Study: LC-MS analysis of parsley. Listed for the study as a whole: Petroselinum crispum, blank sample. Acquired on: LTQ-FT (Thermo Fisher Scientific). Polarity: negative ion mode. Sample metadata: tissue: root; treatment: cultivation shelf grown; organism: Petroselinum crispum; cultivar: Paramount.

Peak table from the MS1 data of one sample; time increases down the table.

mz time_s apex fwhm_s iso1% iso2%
480.4976 81 8.2e2 66 - -
561.2026 86 1.0e3 37 - -
962.2689 98 1.4e3 30 - -
519.7144 109 6.0e2 37 - -
843.1105 118 1.5e3 46 - -
967.4358 129 9.2e2 32 - -
1127.6500 134 9.8e2 135 - -
1120.6354 136 1.1e3 57 - -
673.2361 141 8.9e2 34 - -
561.1990 150 1.4e3 46 - -
673.2195 150 7.3e2 35 - -
750.2148 152 1.2e3 89 - -
612.6534 152 1.2e3 114 - -
747.1006 168 1.2e3 130 - -
614.1662 168 1.1e3 55 - -
846.0855 168 7.0e2 23 - -
517.7224 191 1.4e3 39 - -
1124.1463 191 8.6e2 36 - -
561.2016 200 1.1e3 73 - -
748.6552 200 8.0e2 21 - -
967.4317 201 8.8e2 51 - -
560.3295 205 8.1e2 39 - -
1124.1256 212 1.1e3 25 - -
1127.6654 223 7.5e2 41 - -
614.1661 231 9.9e2 37 - -
517.9686 231 5.9e2 43 - -
519.2167 233 9.3e2 105 - -
747.1001 264 8.7e2 16 - -
562.0764 274 7.0e2 41 - -
341.1087 324 2.8e3 136 - -
563.1418 324 2.4e3 117 - -
967.4273 324 1.6e3 123 - -
614.7426 344 2.1e3 92 - -
612.6503 344 2.0e3 240 - -
269.0875 363 2.8e3 234 - -
231.9317 363 1.8e3 215 - -
520.7167 363 1.3e3 171 - -
660.7063 382 3.1e3 156 - -
207.9310 382 2.2e3 195 - -
209.0666 403 1.9e3 234 - -
673.2243 403 1.5e3 117 - -
179.0557 403 1.3e3 157 - -
562.0747 422 1.3e3 200 - -
285.9082 441 2.2e3 215 - -
269.0452 441 1.2e3 215 - -
253.0929 499 2.3e3 234 - -
1124.1228 499 1.5e3 79 - -
315.0934 984 3.3e3 92 - -
179.0560 1002 2.9e3 291 - -
289.9366 1057 2.9e3 110 - -
482.1020 1057 2.8e3 165 - -
237.0618 1075 3.0e3 128 - -
209.0665 1075 2.5e3 220 - -
254.0950 1112 2.7e3 110 - -
342.1119 1167 4.1e3 92 - -
269.0873 1204 4.3e3 273 - -
385.0530 1256 4.2e3 132 - -
385.0244 1256 3.8e3 115 - -
385.0392 1270 2.9e3 169 - -
389.1221 1286 2.9e3 151 - -
228.0803 1336 3.6e3 87 - -
267.0721 1407 1.9e3 159 - -
673.2319 1512 4.2e3 174 - -
269.0879 1654 2.9e3 233 - -
283.0869 1654 2.8e3 158 - -
307.1033 1723 4.1e3 75 - -
179.0559 1761 3.9e3 286 - -
375.1270 1867 3.6e3 107 - -
174.0403 3407 2.4e3 178 - -
448.2603 3585 3.9e3 146 - -
310.1155 3658 2.8e3 91 - -
610.1536 3694 4.2e3 146 - -
435.2385 3944 4.2e3 180 - -
748.6563 3962 4.3e3 250 - -
407.2841 3962 3.9e3 323 - -
518.8364 3998 3.3e3 110 - -
518.4662 4052 3.6e3 108 - -
480.8182 4052 3.0e3 143 - -
128.0351 4088 2.3e3 235 - -
389.2365 4105 2.1e3 108 - -
966.1480 4123 3.5e3 143 - -
479.8533 4160 2.9e3 106 - -
179.0563 4229 3.4e3 124 - -
605.1497 4284 3.6e3 73 - -
182.0747 4321 2.9e3 341 - -
405.1899 4497 3.6e3 72 - -
436.2462 4497 2.8e3 124 - -
518.8412 4568 4.4e3 237 - -
609.1482 4606 4.3e3 201 - -
179.0561 4714 2.5e3 327 - -
404.2551 4768 2.3e3 128 - -
609.1475 4805 2.9e3 110 - -
269.0451 4841 1.5e3 110 - -
209.0668 4896 1.4e3 92 - -
182.0751 4915 3.5e3 583 - -
385.1352 4970 3.2e3 638 - -
548.2463 4970 2.1e3 128 - -
179.0557 5061 1.8e3 110 - -
128.0353 5061 1.5e3 110 - -
438.2516 5134 3.8e3 128 - -
